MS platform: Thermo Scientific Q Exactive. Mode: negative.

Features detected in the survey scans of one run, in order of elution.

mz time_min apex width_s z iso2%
146.061 3.57 7.6e4 21 1 -
361.064 3.59 5.7e4 15 - -
144.101 3.60 1.5e5 3 - -
188.905 3.62 5.3e4 55 - -
188.951 3.63 3.7e4 10 - -
285.271 3.64 4.8e4 21 - -
309.170 3.68 5.4e4 14 1 -
281.248 3.69 1.8e5 20 1 -
157.998 3.72 4.0e5 6 - -
257.239 3.73 6.8e4 4 - -
221.082 3.73 6.2e4 14 - -
255.361 3.74 6.7e4 8 - -
248.997 3.75 1.5e5 13 - -
447.134 3.75 1.1e5 14 1 -
279.233 3.75 6.1e4 21 1 -
255.102 3.76 7.5e4 5 - -
211.036 3.76 5.5e4 19 - -
96.960 3.78 8.0e4 3 - -
158.124 3.79 2.5e5 6 - -
143.990 3.82 4.7e4 13 - -
164.035 3.83 4.1e5 14 1 -
92.050 3.83 1.8e5 11 1 -
157.998 3.84 2.1e5 12 1 -
158.125 3.84 1.7e5 4 - -
158.124 3.88 2.1e5 3 - -
157.997 3.88 1.6e5 3 - -
221.104 3.89 9.2e4 63 - -
255.364 3.90 8.7e4 20 - -
181.941 3.90 4.5e4 10 - -
96.960 3.94 2.6e5 4 - -
181.077 3.94 1.3e5 16 - -
356.171 3.95 2.8e5 21 - -
293.335 3.95 4.5e4 9 - -
98.949 3.98 7.3e4 37 - -
157.998 4.00 1.3e5 12 - -
255.104 4.00 6.0e4 5 - -
293.017 4.00 4.4e4 5 - -
118.030 4.07 3.8e5 19 1 -
264.008 4.07 1.7e5 23 - -
241.217 4.07 1.6e5 22 1 -
